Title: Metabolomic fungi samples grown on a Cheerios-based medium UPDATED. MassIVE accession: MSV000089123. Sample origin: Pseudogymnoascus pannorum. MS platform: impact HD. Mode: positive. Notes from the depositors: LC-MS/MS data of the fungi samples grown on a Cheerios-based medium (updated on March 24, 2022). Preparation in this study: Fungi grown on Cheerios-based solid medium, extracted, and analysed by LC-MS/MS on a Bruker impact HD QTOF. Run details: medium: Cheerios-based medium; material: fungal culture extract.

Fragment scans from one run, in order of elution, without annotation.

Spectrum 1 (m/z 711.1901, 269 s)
Peak m/z | Height
197.0912 | 999
312.1341 | 879
411.1810 | 366
232.0989 | 262
233.1059 | 254
429.1916 | 238
331.1089 | 185
313.1364 | 167
294.1234 | 153
198.0954 | 133
412.1839 | 105
430.1949 | 88
410.1732 | 68
284.1395 | 64
295.1303 | 61
296.1398 | 60
131.0603 | 55
376.0790 | 54

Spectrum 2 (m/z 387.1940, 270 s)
Peak m/z | Height
175.0159 | 999
331.1321 | 439
275.0685 | 144
231.0767 | 138
227.0451 | 112
332.1340 | 92
176.0190 | 74
387.1923 | 59
147.1173 | 54
193.0257 | 50
83.0494 | 43
101.0601 | 42
97.0653 | 34
255.1184 | 31
181.0219 | 31

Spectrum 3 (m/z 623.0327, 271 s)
Peak m/z | Height
623.0323 | 999
540.0058 | 783
558.0150 | 272
477.9876 | 256
455.9870 | 192
413.9763 | 172
393.9696 | 145
475.9909 | 143
541.0071 | 100
415.9705 | 99
351.9637 | 91
331.9533 | 89
289.9418 | 45
123.0809 | 45
373.9652 | 43
457.9882 | 43
291.9428 | 40
395.9706 | 37

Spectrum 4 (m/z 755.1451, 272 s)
Peak m/z | Height
300.0980 | 999
197.0917 | 360
232.0998 | 229
301.1016 | 221
312.1343 | 201
201.0510 | 147
398.1371 | 130
411.1815 | 117
183.0393 | 108
294.1246 | 85
233.1068 | 81
296.1395 | 72
410.1728 | 65
415.1392 | 59
164.1073 | 52
412.1871 | 51
313.1389 | 51
429.1927 | 42

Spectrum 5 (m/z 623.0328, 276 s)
Peak m/z | Height
623.0328 | 999
540.0058 | 798
558.0182 | 287
477.9882 | 261
455.9881 | 178
393.9695 | 176
475.9930 | 169
331.9543 | 82
415.9743 | 78
351.9590 | 76
413.9796 | 76
290.9258 | 63
541.0112 | 58
123.0794 | 53
289.9450 | 52
478.9904 | 49
559.0180 | 42

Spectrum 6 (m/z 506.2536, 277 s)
Peak m/z | Height
488.2440 | 999
470.2326 | 768
489.2468 | 387
471.2356 | 278
280.0603 | 270
298.0728 | 193
281.0668 | 107
490.2485 | 82
472.2398 | 62
189.1634 | 61
506.2554 | 48
336.0896 | 41
197.1068 | 41
123.0794 | 34
282.0748 | 34

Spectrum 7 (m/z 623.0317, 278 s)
Peak m/z | Height
623.0322 | 999
540.0055 | 782
477.9897 | 264
558.0165 | 191
475.9925 | 139
415.9751 | 133
393.9685 | 124
413.9794 | 114
541.0050 | 90
455.9905 | 88
331.9557 | 71
291.9391 | 54
351.9595 | 47
123.0410 | 45
125.9907 | 40
559.0195 | 39
289.9414 | 37
353.9594 | 34

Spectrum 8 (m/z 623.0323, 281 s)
Peak m/z | Height
623.0321 | 999
540.0065 | 748
477.9900 | 378
558.0159 | 240
475.9932 | 168
455.9883 | 159
393.9706 | 153
413.9770 | 109
541.0085 | 95
415.9743 | 93
331.9536 | 83
351.9632 | 74
289.9420 | 42
265.1020 | 42
123.0423 | 41
181.0838 | 35
209.0773 | 35
478.9840 | 35

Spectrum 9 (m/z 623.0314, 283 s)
Peak m/z | Height
623.0330 | 999
540.0051 | 686
477.9884 | 249
558.0144 | 231
393.9703 | 132
455.9875 | 119
475.9934 | 118
541.0093 | 92
413.9759 | 80
415.9738 | 77
331.9546 | 71
457.9811 | 49
478.9883 | 42
353.9558 | 40
351.9602 | 39
123.0793 | 39
123.0408 | 39
289.9444 | 38

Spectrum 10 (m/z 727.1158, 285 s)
Peak m/z | Height
197.0913 | 999
312.1339 | 680
411.1838 | 345
429.1947 | 238
232.0986 | 235
294.1234 | 178
233.1054 | 145
284.1041 | 120
313.1375 | 119
296.1420 | 116
198.0936 | 115
400.1529 | 109
283.0947 | 98
401.1626 | 86
171.0374 | 84
376.0817 | 76
412.1892 | 70
209.0776 | 61

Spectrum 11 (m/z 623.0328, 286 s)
Peak m/z | Height
623.0319 | 999
540.0078 | 814
477.9878 | 314
558.0165 | 219
475.9950 | 167
393.9689 | 150
455.9888 | 142
413.9766 | 102
351.9557 | 82
415.9727 | 79
289.9436 | 70
541.0114 | 69
331.9546 | 64
290.9249 | 44
123.0414 | 41
209.0785 | 41
329.9562 | 38
354.9379 | 37

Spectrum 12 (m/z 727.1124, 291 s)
Peak m/z | Height
183.0760 | 999
185.0560 | 800
397.1657 | 353
298.1192 | 341
415.1776 | 299
232.0997 | 216
123.0425 | 215
233.1062 | 171
282.1216 | 107
137.0563 | 106
123.0812 | 101
416.1848 | 94
398.1659 | 86
181.0832 | 78
197.0873 | 76
223.0957 | 75
283.0879 | 74
399.1467 | 71

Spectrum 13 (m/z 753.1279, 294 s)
Peak m/z | Height
245.1071 | 999
505.1372 | 420
246.1104 | 156
493.1002 | 128
197.0918 | 117
296.1401 | 108
506.1416 | 100
411.1450 | 82
507.1349 | 56
494.1047 | 50
441.1906 | 48
429.1568 | 40
411.1802 | 38
689.1847 | 38

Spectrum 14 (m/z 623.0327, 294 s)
Peak m/z | Height
623.0321 | 999
540.0069 | 780
558.0147 | 272
477.9890 | 269
475.9955 | 148
393.9711 | 140
455.9880 | 130
415.9721 | 119
413.9740 | 101
331.9545 | 83
541.0128 | 73
351.9619 | 68
353.9531 | 54
457.9859 | 52
478.9850 | 49
137.0572 | 43
123.0413 | 40
123.0786 | 36

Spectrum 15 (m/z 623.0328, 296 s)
Peak m/z | Height
623.0316 | 999
540.0067 | 862
477.9886 | 308
558.0154 | 281
393.9730 | 181
475.9948 | 141
455.9929 | 139
415.9713 | 100
413.9774 | 100
541.0092 | 70
137.0564 | 59
123.0432 | 49
351.9562 | 46
289.9438 | 43
373.9628 | 42

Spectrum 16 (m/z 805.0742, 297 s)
Peak m/z | Height
197.0919 | 999
185.0555 | 779
232.0991 | 310
312.1329 | 306
429.1906 | 306
411.1820 | 271
399.1445 | 244
233.1068 | 234
296.1421 | 110
313.1342 | 101
659.1703 | 99
255.1180 | 91
294.1270 | 87
181.0835 | 86
123.0413 | 85
677.1849 | 83
123.0783 | 82
295.1313 | 77

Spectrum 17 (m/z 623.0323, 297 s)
Peak m/z | Height
623.0333 | 999
540.0067 | 758
477.9894 | 331
558.0140 | 230
393.9709 | 164
455.9848 | 131
475.9935 | 112
413.9739 | 101
415.9686 | 93
541.0110 | 90
331.9540 | 82
351.9623 | 64
291.9347 | 48
245.9373 | 45
349.9645 | 43
289.9447 | 40
123.0805 | 38
125.9918 | 38

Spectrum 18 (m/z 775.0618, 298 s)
Peak m/z | Height
197.0915 | 999
185.0556 | 406
312.1340 | 380
411.1797 | 253
429.1914 | 252
232.1002 | 209
233.1062 | 193
412.1837 | 99
300.0962 | 89
296.1386 | 84
493.1317 | 72
430.1957 | 71
313.1382 | 61
198.0933 | 54
677.1796 | 47
299.0887 | 47
294.1238 | 46
396.0136 | 44

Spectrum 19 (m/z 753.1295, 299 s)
Peak m/z | Height
245.1071 | 999
441.1922 | 263
246.1106 | 164
505.1368 | 145
689.1853 | 105
442.1954 | 79
493.0999 | 68
625.2408 | 56
506.1392 | 45
411.1461 | 39
690.1858 | 37
185.0552 | 36
309.0525 | 34
753.1307 | 31

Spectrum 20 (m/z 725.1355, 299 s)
Peak m/z | Height
312.1339 | 999
197.0927 | 394
294.1242 | 328
313.1373 | 227
169.0605 | 196
284.1028 | 178
296.1399 | 158
286.1175 | 133
401.1614 | 125
398.1750 | 107
284.1397 | 101
295.1282 | 93
282.1229 | 90
399.1784 | 80
232.0987 | 69
400.1547 | 58
281.1160 | 56
283.0938 | 55

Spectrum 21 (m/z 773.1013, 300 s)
Peak m/z | Height
197.0919 | 999
185.0552 | 460
312.1345 | 444
411.1817 | 293
429.1922 | 263
232.0995 | 242
233.1066 | 223
296.1386 | 110
198.0950 | 98
300.0991 | 97
313.1385 | 91
294.1237 | 81
412.1848 | 79
493.1378 | 74
396.0145 | 73
430.1962 | 72
376.0785 | 51
691.1473 | 49

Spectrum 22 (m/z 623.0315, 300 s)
Peak m/z | Height
623.0321 | 999
540.0063 | 773
558.0139 | 273
477.9904 | 217
455.9882 | 138
475.9941 | 128
393.9694 | 92
413.9769 | 88
541.0111 | 88
415.9712 | 86
331.9553 | 74
457.9774 | 51
351.9597 | 49
478.9940 | 43
349.9624 | 38
269.9371 | 36
373.9635 | 36
353.9550 | 36

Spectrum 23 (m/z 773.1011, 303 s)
Peak m/z | Height
197.0917 | 999
312.1341 | 506
185.0555 | 500
429.1919 | 330
411.1814 | 301
232.0992 | 259
233.1069 | 213
296.1386 | 122
198.0949 | 113
313.1374 | 102
430.1961 | 99
300.0984 | 95
396.0136 | 88
412.1849 | 81
294.1246 | 73
493.1361 | 64
376.0794 | 59
677.1848 | 58

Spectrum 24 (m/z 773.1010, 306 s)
Peak m/z | Height
197.0917 | 999
185.0555 | 650
312.1342 | 503
411.1816 | 316
232.0989 | 260
233.1065 | 259
429.1925 | 248
296.1391 | 119
198.0948 | 107
313.1369 | 96
300.0983 | 94
412.1854 | 88
294.1228 | 81
396.0153 | 79
430.1950 | 68
399.1452 | 58
186.0586 | 56
299.0895 | 53

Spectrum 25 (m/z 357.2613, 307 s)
Peak m/z | Height
357.2610 | 999
123.1161 | 143
107.0845 | 140
139.0721 | 139
149.1317 | 122
123.0778 | 120
109.0653 | 102
209.0793 | 91
327.0922 | 91
121.1014 | 89
95.0834 | 89
328.0956 | 84
139.1103 | 84
109.0993 | 80
324.3634 | 80
81.0703 | 78
99.0420 | 78
137.0958 | 66

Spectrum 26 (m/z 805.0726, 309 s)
Peak m/z | Height
312.1342 | 999
197.0909 | 922
185.0548 | 602
233.1069 | 375
411.1828 | 350
408.0490 | 344
313.1375 | 320
232.0972 | 283
123.0405 | 273
137.0557 | 256
181.0827 | 205
300.0984 | 186
195.0992 | 180
525.1077 | 167
209.0778 | 164
385.1819 | 162
186.0588 | 149
255.1221 | 142

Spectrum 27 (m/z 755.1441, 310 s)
Peak m/z | Height
199.0711 | 999
197.0918 | 680
312.1346 | 331
411.1820 | 224
429.1926 | 194
232.0990 | 162
233.1061 | 137
200.0739 | 99
294.1232 | 84
296.1023 | 73
181.0600 | 71
691.1973 | 71
296.1388 | 69
430.1933 | 61
198.0945 | 55
413.1591 | 55
412.1851 | 53
493.1343 | 53

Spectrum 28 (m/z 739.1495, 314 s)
Peak m/z | Height
197.0919 | 999
312.1342 | 527
429.1922 | 431
411.1811 | 371
183.0766 | 304
232.0993 | 254
233.1064 | 185
412.1857 | 116
198.0945 | 100
430.1952 | 90
313.1374 | 86
376.0792 | 71
493.1351 | 70
675.2033 | 58
298.1198 | 53
185.0551 | 52
296.1376 | 43
294.1227 | 41

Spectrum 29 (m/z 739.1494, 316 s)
Peak m/z | Height
197.0914 | 999
312.1343 | 453
411.1801 | 321
429.1908 | 279
183.0761 | 224
233.1088 | 197
232.0997 | 188
185.0551 | 176
245.1065 | 133
198.0943 | 113
430.1955 | 97
313.1366 | 92
412.1859 | 78
294.1248 | 64
376.0773 | 61
123.0789 | 58
493.1367 | 53
441.1931 | 50

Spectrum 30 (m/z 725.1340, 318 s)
Peak m/z | Height
169.0603 | 999
197.0920 | 762
312.1341 | 274
411.1823 | 238
429.1928 | 174
232.0994 | 173
233.1061 | 145
643.1784 | 116
383.1500 | 97
296.1382 | 81
198.0952 | 78
170.0634 | 73
661.1912 | 62
294.1242 | 62
579.2355 | 62
412.1853 | 61
313.1380 | 48
644.1810 | 47

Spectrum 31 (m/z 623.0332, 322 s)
Peak m/z | Height
623.0311 | 999
540.0044 | 911
477.9904 | 259
558.0144 | 210
475.9915 | 196
455.9874 | 190
393.9710 | 158
413.9742 | 133
541.0121 | 122
331.9515 | 93
415.9725 | 61
351.9634 | 60
323.1504 | 49
123.0415 | 48
137.0576 | 48
123.0809 | 43
289.9387 | 43
209.0792 | 42

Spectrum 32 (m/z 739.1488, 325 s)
Peak m/z | Height
183.0762 | 999
197.0918 | 408
312.1347 | 157
411.1819 | 136
657.1954 | 123
232.0990 | 114
429.1932 | 113
184.0787 | 92
397.1659 | 88
593.2511 | 71
233.1053 | 70
675.2066 | 63
412.1851 | 48
658.1972 | 40
198.0949 | 37
298.1181 | 32
294.1246 | 32
493.1388 | 31

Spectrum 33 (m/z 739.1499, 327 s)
Peak m/z | Height
183.0762 | 999
197.0918 | 436
411.1819 | 165
312.1347 | 142
232.0990 | 106
397.1667 | 94
429.1922 | 92
657.1946 | 85
184.0796 | 83
233.1060 | 62
593.2514 | 58
412.1851 | 45
198.0952 | 42
675.2073 | 41
658.1993 | 35
294.1245 | 34

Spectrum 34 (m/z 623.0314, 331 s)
Peak m/z | Height
623.0327 | 999
540.0063 | 862
477.9917 | 269
558.0151 | 252
475.9927 | 151
455.9866 | 127
415.9743 | 121
393.9715 | 114
413.9765 | 88
541.0128 | 84
364.2303 | 72
331.9549 | 70
346.2188 | 68
457.9798 | 62
123.0797 | 62
289.9416 | 58
395.9673 | 52
291.9394 | 48

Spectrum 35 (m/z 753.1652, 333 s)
Peak m/z | Height
197.0918 | 999
232.1000 | 347
411.1822 | 220
671.2105 | 138
233.1062 | 120
607.2668 | 99
312.1337 | 85
429.1925 | 78
198.0942 | 75
412.1858 | 59
608.2684 | 55
672.2087 | 49
294.1209 | 41
296.1381 | 40
751.4794 | 32

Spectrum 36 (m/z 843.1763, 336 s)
Peak m/z | Height
197.0921 | 999
185.0552 | 478
334.1470 | 338
312.1342 | 290
335.1534 | 274
513.2290 | 135
198.0944 | 99
531.2407 | 82
595.1809 | 79
336.1577 | 68
313.1373 | 61
514.2339 | 58
501.1904 | 54
294.1220 | 41
583.1448 | 37
186.0577 | 35
296.1395 | 34
532.2443 | 31

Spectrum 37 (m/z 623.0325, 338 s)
Peak m/z | Height
623.0318 | 999
540.0052 | 758
477.9888 | 317
558.0149 | 237
475.9958 | 159
413.9760 | 144
393.9688 | 132
455.9870 | 119
415.9720 | 108
541.0112 | 92
289.9438 | 84
331.9537 | 66
351.9570 | 64
478.9769 | 43
559.0216 | 37
353.9566 | 37
456.9852 | 37
329.9560 | 35

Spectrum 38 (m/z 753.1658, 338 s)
Peak m/z | Height
197.0918 | 999
411.1815 | 161
312.1348 | 107
198.0951 | 98
232.0994 | 71
429.1926 | 62
671.2112 | 60
412.1847 | 45
233.1061 | 44
607.2669 | 40
689.2225 | 36

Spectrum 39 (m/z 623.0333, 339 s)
Peak m/z | Height
623.0342 | 999
540.0071 | 819
477.9876 | 263
558.0184 | 223
455.9863 | 158
393.9703 | 143
475.9953 | 127
541.0074 | 107
413.9733 | 89
331.9568 | 81
415.9725 | 81
620.4399 | 78
351.9588 | 78
289.9438 | 50
123.0412 | 46
123.0803 | 40
619.4424 | 40
353.9555 | 38

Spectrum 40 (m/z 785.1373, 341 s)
Peak m/z | Height
184.0739 | 999
197.0918 | 566
137.0568 | 186
312.1332 | 144
411.1865 | 117
123.0405 | 116
425.2155 | 113
195.1010 | 101
253.1053 | 98
198.0903 | 83
385.1855 | 81
137.0973 | 77
237.1105 | 75
267.1186 | 73
313.1513 | 71
179.1098 | 70
185.0754 | 69
209.0773 | 66

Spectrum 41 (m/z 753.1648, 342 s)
Peak m/z | Height
197.0916 | 999
411.1823 | 131
198.0961 | 102
312.1320 | 87
751.5151 | 67
671.2105 | 67
429.1926 | 64
232.0978 | 59
607.2736 | 42
233.1041 | 41
237.1118 | 36
689.2260 | 36
137.0562 | 35

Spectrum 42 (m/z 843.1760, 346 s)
Peak m/z | Height
197.0911 | 999
334.1477 | 175
335.1527 | 145
185.0551 | 106
123.0419 | 87
198.0935 | 86
414.1836 | 79
595.1797 | 79
123.0802 | 74
253.1053 | 71
137.0571 | 60
181.0832 | 58
309.1260 | 58
237.1130 | 54
209.0774 | 54
97.0621 | 54
121.0618 | 50
179.1008 | 47

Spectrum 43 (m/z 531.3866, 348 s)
Peak m/z | Height
531.3866 | 999
123.0787 | 53
197.0769 | 52
209.0777 | 43
123.0401 | 40
137.0572 | 39
137.0962 | 32
255.1210 | 32
253.1036 | 30
529.3467 | 30
97.0636 | 29
285.1308 | 29
239.0911 | 28
113.0594 | 27
195.0629 | 25
115.0738 | 25
95.0850 | 25
109.0986 | 25

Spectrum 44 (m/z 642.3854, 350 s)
Peak m/z | Height
364.1025 | 999
382.1125 | 832
320.1125 | 591
274.1068 | 469
336.1106 | 423
292.1174 | 403
374.1623 | 395
318.0998 | 314
246.1123 | 265
376.1768 | 242
234.1121 | 224
330.1709 | 215
231.1011 | 215
123.0411 | 209
355.2835 | 204
383.1196 | 202
346.1647 | 194
264.1237 | 175

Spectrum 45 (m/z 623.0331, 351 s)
Peak m/z | Height
623.0325 | 999
540.0044 | 914
477.9867 | 409
558.0162 | 275
475.9957 | 206
393.9704 | 171
415.9702 | 137
413.9769 | 135
455.9854 | 133
541.0092 | 122
331.9530 | 109
351.9605 | 102
209.0802 | 72
123.0423 | 66
289.9394 | 55
181.0826 | 54
267.1212 | 53
365.1967 | 53

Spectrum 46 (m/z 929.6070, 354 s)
Peak m/z | Height
476.2979 | 999
474.2816 | 669
477.3000 | 294
475.2873 | 281
478.3046 | 82
123.0415 | 75
543.3386 | 65
267.1204 | 65
477.2400 | 57
473.2375 | 47
153.0875 | 44
181.0833 | 42
123.0795 | 40
179.1048 | 38
209.0835 | 37
211.0922 | 37
329.1559 | 36
479.2590 | 35

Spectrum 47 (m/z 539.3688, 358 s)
Peak m/z | Height
321.1805 | 999
395.2544 | 502
322.1846 | 185
293.1851 | 177
469.3320 | 118
367.2601 | 109
219.1116 | 89
265.1886 | 86
109.1015 | 78
123.0784 | 77
339.1911 | 73
237.1133 | 73
265.1116 | 72
396.2564 | 72
539.3718 | 69
209.0779 | 66
137.0561 | 64
123.0408 | 63

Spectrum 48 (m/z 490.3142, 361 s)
Peak m/z | Height
490.3143 | 999
488.2984 | 215
434.2515 | 73
487.3604 | 63
241.0851 | 29
169.1006 | 28
488.3708 | 27
432.2408 | 25
97.0652 | 23
289.1065 | 22
435.2578 | 21
433.2439 | 19
123.0816 | 18
209.0812 | 16
431.3468 | 16
197.1017 | 15
345.1728 | 14
155.0861 | 14

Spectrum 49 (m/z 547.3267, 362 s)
Peak m/z | Height
545.4023 | 999
251.1071 | 183
353.1737 | 153
237.0909 | 92
279.1028 | 86
281.1157 | 57
307.0963 | 56
297.1124 | 56
197.0768 | 50
252.1116 | 48
355.1903 | 47
354.1787 | 45
267.1226 | 44
325.1107 | 43
123.0424 | 42
123.0822 | 42
325.1818 | 40
209.0808 | 39

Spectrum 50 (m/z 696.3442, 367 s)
Peak m/z | Height
581.2431 | 999
637.3068 | 652
659.2859 | 557
638.3099 | 266
582.2471 | 259
525.1794 | 231
393.0850 | 145
583.2496 | 92
660.2892 | 83
337.0242 | 76
639.3158 | 56
237.1106 | 48
295.1507 | 46
526.1865 | 42
394.0893 | 38
209.0757 | 33

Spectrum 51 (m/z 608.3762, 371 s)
Peak m/z | Height
608.3793 | 999
193.0839 | 193
181.0845 | 180
237.1099 | 157
309.1270 | 145
209.0781 | 134
309.1653 | 133
123.0410 | 130
323.1431 | 130
251.1295 | 121
265.1060 | 118
436.2678 | 116
265.1401 | 113
267.1189 | 108
407.2435 | 107
137.0563 | 103
351.1767 | 101
253.1076 | 101

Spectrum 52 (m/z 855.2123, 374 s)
Peak m/z | Height
197.0918 | 999
334.1468 | 159
335.1530 | 115
198.0947 | 105
595.1834 | 77
513.2280 | 54
312.1345 | 34
414.1820 | 32
596.1879 | 32

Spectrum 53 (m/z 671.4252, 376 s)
Peak m/z | Height
671.4251 | 999
360.2151 | 431
407.2408 | 417
408.2440 | 93
361.2183 | 91
615.3619 | 49
151.0730 | 20
669.4103 | 17
329.1571 | 16
616.3654 | 16

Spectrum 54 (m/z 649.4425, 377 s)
Peak m/z | Height
345.1806 | 999
317.1854 | 964
346.1859 | 381
317.1510 | 348
389.1715 | 332
401.2451 | 296
299.1753 | 262
318.1894 | 245
647.4679 | 185
343.1665 | 176
361.1756 | 174
445.2330 | 168
123.0408 | 155
270.1487 | 154
371.1596 | 152
373.2462 | 145
315.1712 | 142
303.1725 | 115

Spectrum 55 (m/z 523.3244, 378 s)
Peak m/z | Height
523.3253 | 999
521.3094 | 395
467.2629 | 47
465.2447 | 42
468.2626 | 15
466.2488 | 15

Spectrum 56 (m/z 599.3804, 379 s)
Peak m/z | Height
232.1332 | 999
322.1283 | 916
276.1225 | 898
230.1176 | 674
304.1181 | 481
294.1342 | 334
546.3015 | 325
548.3202 | 318
378.1913 | 280
169.0495 | 267
302.1018 | 207
323.1335 | 204
248.1284 | 182
258.1116 | 178
260.1281 | 157
277.1273 | 149
278.1375 | 144
233.1390 | 144

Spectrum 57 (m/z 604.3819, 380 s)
Peak m/z | Height
602.3670 | 999
604.3819 | 680
546.3038 | 102
548.3187 | 57
547.3085 | 37

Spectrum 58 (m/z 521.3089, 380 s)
Peak m/z | Height
521.3087 | 999
465.2471 | 141
466.2477 | 31
123.0811 | 12
519.4019 | 11
123.0408 | 11
519.4918 | 10
409.1923 | 10
447.2359 | 9
391.1775 | 9
221.1137 | 8
467.2556 | 7
295.1521 | 7
347.1862 | 7
95.0843 | 6
209.0777 | 6
193.0864 | 6
446.3940 | 6

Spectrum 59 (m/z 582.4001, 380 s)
Peak m/z | Height
230.1180 | 999
276.1230 | 539
302.1027 | 363
231.1210 | 188
179.0337 | 172
232.1316 | 149
274.1072 | 135
332.1851 | 122
376.1756 | 109
277.1262 | 90
202.1234 | 85
320.1149 | 82
260.0928 | 72
206.0818 | 70
322.1280 | 65
258.1114 | 65
123.0423 | 64
304.1167 | 62

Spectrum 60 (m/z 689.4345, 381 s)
Peak m/z | Height
689.4353 | 999
353.1741 | 217
307.0967 | 189
279.1034 | 159
381.1716 | 139
251.1064 | 106
325.1780 | 84
633.3663 | 72
472.2699 | 71
123.0402 | 70
324.1223 | 69
255.1214 | 66
354.1770 | 65
308.1005 | 64
351.1602 | 59
398.1964 | 56
265.0841 | 54
329.1595 | 53
